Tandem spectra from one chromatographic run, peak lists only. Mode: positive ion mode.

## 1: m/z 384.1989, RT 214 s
```
• 297.131 999
• 152.057 136
• 298.136 129
• 281.137 123
• 325.126 79
• 236.150 72
• 84.081 53
• 282.143 46
• 299.143 46
• 129.102 41
• 136.061 30
• 183.147 26
• 279.126 22
```

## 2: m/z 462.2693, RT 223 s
```
• 236.149 999
• 444.262 193
• 426.249 188
• 462.270 129
• 237.154 100
• 427.254 72
• 424.234 70
• 442.243 65
• 460.253 61
• 144.102 49
• 445.268 38
• 408.237 36
• 448.255 36
• 311.145 25
• 152.056 25
• 400.236 25
• 428.263 24
• 459.244 23
• 446.237 21
• 162.111 21
• 86.097 20
```

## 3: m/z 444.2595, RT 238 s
```
• 355.173 999
• 236.149 457
• 383.168 206
• 356.176 197
• 339.177 163
• 426.250 120
• 444.258 87
• 442.242 75
• 237.153 57
• 427.253 35
• 340.180 29
• 384.170 28
• 357.173 28
• 428.264 24
• 144.103 23
• 162.112 22
```

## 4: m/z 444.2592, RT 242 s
```
• 236.149 999
• 426.248 455
• 444.258 257
• 427.251 126
• 237.152 116
• 428.256 63
• 408.242 57
• 144.101 56
• 163.110 34
• 145.103 29
• 152.056 28
```

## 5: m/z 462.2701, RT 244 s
```
• 236.149 999
• 462.269 365
• 237.153 129
• 444.258 84
• 442.242 66
• 460.252 62
• 144.100 41
• 162.113 33
• 445.261 31
• 379.171 29
```

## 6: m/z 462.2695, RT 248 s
```
• 236.149 999
• 462.270 873
• 444.260 232
• 237.153 135
• 460.252 123
• 144.101 85
• 445.261 65
• 334.187 51
• 181.122 31
• 426.248 29
• 442.247 29
• 390.245 26
• 238.155 25
• 162.112 23
• 400.270 22
• 135.046 20
```

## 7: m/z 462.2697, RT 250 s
```
• 236.149 999
• 462.270 484
• 444.261 228
• 237.152 101
• 460.250 73
• 445.262 57
• 144.100 44
• 334.188 44
• 135.046 32
• 390.248 26
• 426.252 26
• 238.154 24
• 162.113 23
• 290.162 22
• 163.112 21
```

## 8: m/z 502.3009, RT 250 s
```
• 236.149 999
• 502.300 353
• 484.291 195
• 237.153 99
• 485.294 54
• 144.102 40
• 390.249 37
• 466.280 30
• 162.112 27
• 500.286 26
```

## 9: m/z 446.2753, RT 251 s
```
• 236.149 999
• 446.275 195
• 428.264 124
• 237.153 120
• 444.263 115
• 144.102 44
• 162.113 33
• 410.253 32
• 430.277 31
• 426.250 31
• 152.056 24
• 404.260 21
```

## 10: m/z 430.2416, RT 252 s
```
• 343.172 999
• 325.162 323
• 236.149 303
• 430.242 220
• 309.167 215
• 344.175 212
• 353.154 145
• 354.159 50
• 345.178 48
• 340.179 43
• 237.154 39
• 326.163 39
• 346.261 36
• 310.172 30
• 414.247 23
• 105.072 21
```

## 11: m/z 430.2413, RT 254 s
```
• 343.172 999
• 236.149 275
• 344.173 237
• 325.162 229
• 430.240 226
• 309.165 191
• 353.161 102
• 144.102 67
• 340.190 62
• 216.123 52
• 119.084 50
• 345.178 49
• 120.077 47
• 237.145 45
• 95.087 42
• 97.031 40
• 86.101 38
• 397.183 38
• 159.092 36
• 107.047 34
• 326.169 34
• 157.099 33
• 354.156 32
• 159.064 31
• 121.064 31
• 146.057 31
• 327.171 31
• 371.159 31
```

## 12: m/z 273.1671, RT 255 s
```
• 273.167 999
• 236.150 114
• 271.151 93
• 117.070 39
• 169.099 38
• 131.085 34
• 95.087 32
• 86.101 30
```

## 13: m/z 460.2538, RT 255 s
```
• 236.149 999
• 460.254 298
• 237.153 118
• 135.047 104
• 444.260 86
• 442.243 81
• 440.264 59
• 144.103 44
• 458.273 43
• 390.248 37
• 162.112 28
```

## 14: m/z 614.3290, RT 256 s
```
• 236.149 999
• 614.329 357
• 596.321 174
• 612.311 165
• 237.153 146
• 524.324 113
• 578.309 111
• 390.250 79
• 598.319 77
• 529.218 60
• 542.332 60
• 580.310 54
• 560.345 54
• 438.224 51
• 594.298 48
• 144.101 47
• 597.321 45
• 506.313 41
• 579.314 41
• 468.234 40
• 540.274 39
• 493.240 37
• 404.265 34
• 416.263 32
• 522.302 32
• 391.252 29
• 611.294 28
• 560.297 28
```

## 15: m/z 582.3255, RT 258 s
```
• 495.257 999
• 497.271 618
• 493.241 291
• 523.251 280
• 582.324 271
• 496.258 261
• 525.267 230
• 236.149 169
• 479.264 139
• 481.276 135
• 498.275 124
• 521.236 97
• 494.243 87
• 580.310 87
• 524.254 84
• 526.269 61
• 477.246 40
• 507.256 36
• 346.259 35
• 480.267 32
• 237.153 32
• 564.317 31
• 522.237 27
• 566.333 27
• 499.281 24
• 482.286 23
• 548.321 23
```

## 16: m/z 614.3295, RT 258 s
```
• 236.149 999
• 614.330 450
• 596.321 190
• 237.153 139
• 524.323 135
• 612.313 128
• 578.308 122
• 542.334 87
• 598.321 79
• 438.226 78
• 390.249 73
• 560.343 72
• 597.321 65
• 578.349 57
• 144.101 54
• 525.325 48
• 579.313 45
• 594.295 41
• 529.210 39
• 580.305 38
• 506.314 36
• 522.303 36
• 468.239 35
• 560.300 35
• 493.240 33
• 527.200 33
• 404.263 33
• 439.229 31
```

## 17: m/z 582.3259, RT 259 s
```
• 495.257 999
• 497.270 514
• 496.259 337
• 523.252 331
• 493.239 285
• 525.266 239
• 582.324 239
• 236.149 228
• 479.262 170
• 481.276 142
• 498.275 106
• 524.252 105
• 580.305 88
• 521.236 79
• 494.246 72
• 480.263 60
• 526.269 50
• 477.244 47
• 237.152 45
• 482.281 31
• 566.330 31
• 346.256 31
• 421.221 26
• 507.256 25
• 548.316 23
• 492.226 22
• 499.279 22
```

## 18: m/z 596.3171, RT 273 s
```
• 236.149 999
• 596.318 287
• 578.308 220
• 237.153 132
• 524.320 131
• 506.311 105
• 594.301 97
• 580.306 76
• 576.291 71
• 542.332 70
• 390.249 63
• 579.313 63
• 525.327 54
• 560.297 49
• 144.101 40
• 522.303 36
• 507.315 34
• 508.325 31
• 562.301 30
• 560.344 30
• 558.281 27
• 509.272 27
• 438.225 27
• 162.113 26
• 504.295 24
• 404.263 24
• 540.317 23
• 561.301 22
```

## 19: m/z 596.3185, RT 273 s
```
• 236.149 999
• 596.319 284
• 578.308 195
• 524.321 139
• 237.152 115
• 594.301 105
• 506.311 94
• 580.309 75
• 579.310 72
• 390.249 68
• 542.332 55
• 525.325 48
• 560.299 47
• 144.101 47
• 576.295 45
• 507.317 39
• 438.225 28
• 560.342 28
• 562.303 25
• 522.309 25
• 468.238 24
• 432.261 23
• 454.281 22
• 561.302 21
• 391.252 21
• 508.325 20
```

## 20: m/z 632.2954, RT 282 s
```
• 236.149 999
• 632.297 482
• 614.286 105
• 237.152 92
• 438.226 91
• 524.324 74
• 560.299 72
• 616.284 69
• 404.263 67
• 578.310 57
• 454.280 54
• 144.102 47
• 547.287 47
• 630.281 43
• 596.319 43
• 506.311 43
• 545.277 34
• 596.272 32
• 615.284 30
• 440.222 29
• 490.257 28
• 439.227 25
• 561.302 25
• 542.335 24
• 580.308 24
• 562.296 23
• 390.249 23
• 612.266 22
```

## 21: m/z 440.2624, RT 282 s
```
• 353.193 999
• 236.150 186
• 354.196 144
• 440.261 113
• 337.199 101
• 355.201 40
• 338.202 39
• 144.102 31
• 174.147 29
• 438.233 28
• 121.064 27
• 339.211 26
• 157.104 25
• 95.087 21
• 159.082 21
• 93.070 20
```

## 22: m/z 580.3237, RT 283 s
```
• 236.149 999
• 438.225 215
• 508.327 212
• 562.313 168
• 237.152 128
• 490.317 73
• 440.223 71
• 509.330 65
• 526.336 65
• 544.303 61
• 564.312 57
• 563.317 52
• 439.228 50
• 578.308 47
• 144.102 44
• 506.311 42
• 526.292 41
• 560.298 38
• 580.318 30
• 420.215 30
• 488.300 26
• 524.321 25
• 546.302 24
• 545.306 24
• 162.112 22
• 404.263 22
• 491.320 20
```

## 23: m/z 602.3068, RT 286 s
```
• 479.262 999
• 515.238 731
• 500.359 461
• 602.306 438
• 339.179 324
• 507.257 270
• 517.236 236
• 480.265 233
• 543.233 209
• 516.240 188
• 513.222 187
• 367.173 176
• 461.250 164
• 489.246 144
• 236.149 119
• 501.362 118
• 463.267 105
• 477.246 104
• 325.161 99
• 508.261 72
• 600.290 67
• 545.232 61
• 544.235 60
• 340.180 58
• 365.156 58
• 514.223 56
• 471.234 55
• 481.266 52
```

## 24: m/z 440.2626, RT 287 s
```
• 353.194 999
• 354.198 209
• 337.198 180
• 440.261 111
• 236.148 109
• 381.188 86
• 338.204 34
• 382.193 28
• 355.198 28
```

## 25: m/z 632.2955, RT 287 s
```
• 236.149 999
• 632.295 610
• 404.263 153
• 614.285 141
• 524.322 118
• 630.278 116
• 237.154 114
• 578.306 113
• 560.297 111
• 438.225 111
• 547.289 107
• 616.282 105
• 506.310 87
• 454.283 77
• 439.232 51
• 615.289 50
• 596.277 48
• 596.317 45
• 545.270 44
• 390.248 42
• 440.222 40
• 490.253 40
• 525.328 39
• 561.301 37
• 542.289 37
• 612.268 35
• 575.287 34
• 598.284 34
```

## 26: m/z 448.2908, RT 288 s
```
• 236.149 999
• 448.290 664
• 430.279 223
• 237.152 130
• 431.280 87
• 144.101 48
• 162.111 30
• 238.154 23
```

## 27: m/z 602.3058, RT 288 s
```
• 513.222 999
• 479.262 891
• 515.235 860
• 477.246 718
• 602.305 548
• 600.290 458
• 500.357 351
• 339.177 324
• 514.226 308
• 236.150 305
• 516.239 276
• 517.236 270
• 507.257 254
• 498.344 254
• 480.265 213
• 461.252 175
• 543.231 171
• 478.251 152
• 463.265 137
• 541.217 132
• 367.172 125
• 505.240 120
• 489.248 102
• 325.162 96
• 499.345 93
• 501.359 90
• 337.163 83
• 508.261 79
```

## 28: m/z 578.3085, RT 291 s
```
• 236.149 999
• 578.308 331
• 562.310 123
• 560.297 104
• 237.153 102
• 508.326 96
• 524.322 88
• 506.311 65
• 576.293 49
• 144.102 46
• 490.317 40
• 561.301 38
• 544.303 35
• 438.226 33
• 542.331 33
• 526.335 30
• 404.263 26
• 563.314 25
• 525.324 25
• 564.311 21
• 390.248 21
```

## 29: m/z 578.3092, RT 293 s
```
• 236.149 999
• 578.309 470
• 524.322 130
• 560.299 122
• 237.152 98
• 506.311 83
• 562.306 81
• 542.332 68
• 404.264 59
• 508.326 55
• 144.102 49
• 525.324 45
• 561.301 45
• 576.292 33
• 507.314 27
• 438.227 23
• 490.315 23
• 544.299 22
• 526.335 21
• 543.335 20
```

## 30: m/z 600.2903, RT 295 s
```
• 513.222 999
• 477.245 483
• 236.149 479
• 515.229 461
• 600.291 300
• 514.224 299
• 541.217 214
• 498.342 195
• 580.384 181
• 505.241 171
• 478.248 152
• 479.260 150
• 543.225 126
• 511.206 123
• 237.153 120
• 516.231 112
• 461.251 91
• 542.219 84
• 562.373 77
• 507.258 73
• 579.371 69
• 499.347 63
• 517.238 63
• 581.388 62
• 480.263 57
• 500.355 55
• 339.178 54
• 598.313 52
```

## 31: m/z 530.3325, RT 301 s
```
• 236.149 999
• 512.322 445
• 530.332 241
• 237.153 156
• 513.325 135
• 509.329 57
• 510.337 44
• 144.102 42
• 494.313 40
• 494.342 35
• 514.329 26
• 137.060 23
• 162.112 22
• 238.154 22
• 492.332 20
```

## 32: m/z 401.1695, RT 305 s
```
• 365.193 999
• 401.169 345
• 367.205 197
• 366.199 194
• 236.150 103
• 179.066 60
• 399.150 59
• 347.183 59
• 241.105 57
• 363.177 55
• 349.200 49
• 293.133 42
• 195.101 40
• 137.062 34
• 107.085 32
• 129.065 30
• 348.184 28
• 227.086 27
```

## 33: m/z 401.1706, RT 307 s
```
• 365.194 999
• 401.170 272
• 366.196 193
• 363.179 53
• 347.181 50
• 367.208 46
• 293.135 37
• 236.151 36
• 399.152 36
• 179.065 29
• 163.110 22
• 93.071 22
• 137.058 21
```

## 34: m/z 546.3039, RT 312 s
```
• 459.236 999
• 461.251 519
• 236.150 478
• 463.267 280
• 460.240 270
• 487.231 237
• 443.240 198
• 445.255 109
• 489.245 109
• 546.305 102
• 526.338 95
• 544.347 90
• 462.255 78
• 237.153 76
• 488.233 75
• 444.242 71
• 390.251 66
• 491.260 55
• 528.350 49
• 447.272 46
• 457.218 41
• 464.271 33
• 525.324 32
• 502.337 28
• 391.254 27
• 510.340 26
• 543.334 24
• 508.329 24
```

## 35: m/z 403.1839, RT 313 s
```
• 367.209 999
• 365.194 351
• 241.104 344
• 349.198 304
• 368.211 167
• 403.185 161
• 366.197 112
• 401.172 91
• 227.091 88
• 350.205 86
• 209.078 81
• 236.149 57
• 223.096 44
• 331.185 44
• 321.203 40
• 109.101 35
• 303.193 26
• 179.069 25
• 347.188 25
• 137.058 24
• 91.055 23
• 242.106 23
• 95.086 22
• 84.082 21
• 243.105 21
```

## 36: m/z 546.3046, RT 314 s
```
• 459.235 999
• 461.251 648
• 236.149 595
• 463.266 498
• 460.239 291
• 443.239 238
• 487.234 237
• 237.152 148
• 546.304 146
• 445.256 136
• 462.255 134
• 544.346 128
• 526.337 126
• 447.273 119
• 489.247 115
• 390.249 95
• 488.233 82
• 491.259 77
• 543.338 72
• 528.351 64
• 525.324 64
• 510.341 52
• 457.220 48
• 508.321 43
• 444.244 43
• 144.102 43
• 527.337 40
• 290.159 39
```

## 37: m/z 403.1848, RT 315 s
```
• 367.209 999
• 365.193 939
• 349.198 306
• 241.105 286
• 403.180 217
• 366.199 185
• 401.173 146
• 227.090 135
• 209.078 100
• 350.202 88
• 368.213 86
• 236.150 75
• 151.077 51
• 225.106 49
• 347.152 49
• 83.050 49
• 179.065 48
• 242.106 47
• 223.094 46
• 363.176 45
• 121.063 44
• 347.182 44
• 211.064 42
```

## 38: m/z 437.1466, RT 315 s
```
• 365.192 999
• 401.170 469
• 366.196 207
• 403.168 124
• 402.177 115
• 293.137 101
• 179.067 97
• 437.146 86
• 215.045 83
• 347.180 80
• 207.098 70
• 209.113 55
• 294.139 36
• 275.129 35
• 236.150 34
• 295.152 33
• 367.197 31
• 404.170 31
• 399.155 26
• 435.278 26
• 307.149 26
• 363.179 25
• 235.126 24
```

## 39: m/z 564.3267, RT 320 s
```
• 236.150 999
• 564.328 204
• 510.342 162
• 492.333 145
• 562.311 145
• 237.153 115
• 546.317 96
• 475.227 64
• 508.328 56
• 511.346 52
• 437.252 45
• 477.249 40
• 144.101 39
• 548.322 37
• 493.337 36
• 547.322 35
• 526.339 32
• 479.259 32
• 528.310 31
• 544.303 29
• 512.357 27
• 297.132 26
• 490.317 25
• 438.259 23
• 388.231 20
```

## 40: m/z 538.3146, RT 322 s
```
• 236.150 999
• 484.327 279
• 538.314 202
• 466.316 187
• 520.302 152
• 237.153 114
• 449.249 108
• 290.160 92
• 522.308 69
• 485.333 69
• 362.216 61
• 502.295 54
• 467.321 54
• 536.314 52
• 144.102 42
• 374.218 38
• 521.306 37
• 450.258 34
• 492.334 33
• 448.309 31
• 504.353 30
• 502.339 30
• 433.256 29
• 358.224 27
• 510.310 26
• 451.268 22
• 217.129 21
• 348.204 21
```

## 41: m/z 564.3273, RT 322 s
```
• 236.149 999
• 564.327 177
• 510.343 158
• 492.331 152
• 237.153 125
• 562.313 123
• 546.318 110
• 512.359 85
• 508.328 54
• 548.326 51
• 511.346 51
• 494.346 48
• 544.306 36
• 144.102 36
• 493.336 35
• 528.308 35
• 526.338 31
• 490.316 29
• 162.112 28
• 475.230 28
• 528.350 26
• 404.263 24
• 547.322 23
• 477.249 22
```

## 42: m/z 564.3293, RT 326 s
```
• 236.149 999
• 564.329 222
• 510.343 179
• 492.334 149
• 512.357 121
• 237.152 111
• 546.319 105
• 548.327 68
• 494.347 58
• 511.346 58
• 493.335 46
• 547.320 43
• 390.246 38
• 144.102 36
• 479.260 34
• 562.314 30
• 528.353 29
• 528.310 27
• 513.359 22
• 530.317 20
```

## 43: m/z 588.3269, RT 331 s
```
• 465.283 999
• 501.258 689
• 499.244 416
• 463.268 360
• 486.379 358
• 588.326 340
• 339.179 248
• 466.287 228
• 503.257 217
• 502.260 184
• 493.277 172
• 586.311 159
• 325.163 159
• 491.262 118
• 500.248 118
• 447.271 116
• 487.382 106
• 464.269 100
• 484.364 95
• 236.148 80
• 449.287 78
• 527.239 69
• 529.249 67
• 353.156 65
• 346.260 53
• 367.173 51
• 552.348 42
• 360.275 42
```

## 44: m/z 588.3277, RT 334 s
```
• 465.282 999
• 501.259 635
• 486.379 408
• 588.327 342
• 493.277 341
• 339.178 293
• 466.286 289
• 503.258 219
• 502.262 198
• 367.173 146
• 487.383 127
• 449.287 124
• 529.253 120
• 447.272 109
• 494.280 92
• 499.244 87
• 475.267 85
• 325.162 73
• 463.267 65
• 236.149 63
• 340.182 62
• 360.275 52
• 504.262 43
• 450.290 42
• 323.184 41
• 531.252 41
• 467.289 40
• 530.258 39
```

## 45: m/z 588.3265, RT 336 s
```
• 465.282 999
• 501.258 620
• 486.379 367
• 339.178 346
• 588.327 345
• 466.286 273
• 493.277 267
• 503.257 163
• 502.262 158
• 499.244 147
• 447.271 140
• 449.287 133
• 236.149 127
• 367.173 117
• 325.162 106
• 463.268 103
• 494.282 98
• 487.382 97
• 529.253 88
• 340.183 54
• 500.246 50
• 467.290 48
• 323.183 46
• 475.271 45
• 586.305 43
• 504.259 41
• 531.254 41
• 552.349 41
```

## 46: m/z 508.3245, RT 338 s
```
• 236.149 999
• 421.256 679
• 494.348 430
• 422.260 183
• 423.270 155
• 405.261 101
• 492.331 76
• 476.337 71
• 237.152 69
• 508.325 68
• 449.252 41
• 419.240 39
• 406.264 35
• 495.351 33
• 144.103 30
• 424.274 29
• 407.273 23
• 162.113 22
```

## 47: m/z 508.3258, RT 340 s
```
• 236.149 999
• 421.256 800
• 494.348 446
• 422.259 230
• 405.262 156
• 423.269 115
• 449.252 90
• 508.325 89
• 476.338 83
• 237.153 68
• 492.334 57
• 419.240 48
• 144.103 41
• 406.264 40
• 495.347 36
• 450.254 36
• 407.273 23
```

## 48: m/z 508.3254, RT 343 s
```
• 236.149 999
• 421.256 861
• 494.348 310
• 422.259 230
• 405.261 159
• 449.250 134
• 508.326 96
• 419.242 84
• 237.153 80
• 492.331 74
• 423.268 71
• 144.102 66
• 476.337 58
• 450.255 40
• 403.250 32
• 406.264 30
• 495.352 26
• 162.113 20
```

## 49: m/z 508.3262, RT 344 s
```
• 236.150 999
• 421.257 897
• 494.348 443
• 422.259 225
• 405.262 189
• 449.252 149
• 508.326 104
• 492.332 84
• 237.154 79
• 419.241 70
• 476.339 69
• 423.267 66
• 406.265 52
• 144.102 44
• 495.352 41
• 450.254 32
• 403.250 24
```

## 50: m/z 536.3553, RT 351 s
```
• 449.287 999
• 447.271 637
• 450.292 284
• 536.355 209
• 433.292 192
• 448.275 165
• 431.276 120
• 459.271 118
• 451.296 58
• 534.340 57
• 434.297 52
• 477.279 51
• 460.274 38
• 236.149 38
• 475.267 37
• 432.282 28
```

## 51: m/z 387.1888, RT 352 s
```
• 351.214 999
• 385.174 325
• 305.208 255
• 225.108 223
• 352.217 215
• 349.201 205
• 211.094 106
• 333.205 90
• 350.209 84
• 289.213 80
• 306.211 71
• 347.182 68
• 221.116 64
• 236.150 58
• 331.185 50
• 348.185 49
• 93.070 46
• 237.108 44
• 303.191 43
• 147.112 41
• 310.233 41
• 353.173 40
• 287.198 40
• 126.127 34
• 105.072 34
• 121.065 34
```

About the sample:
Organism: Ulva
Instrument: maXis
Preparation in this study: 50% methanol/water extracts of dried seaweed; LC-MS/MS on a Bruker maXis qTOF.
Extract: 50% methanol/water
Material: seaweed thallus
Project: Macroalgae samples from Kona, HI
Tags: seaweed, macroalgae
Accession: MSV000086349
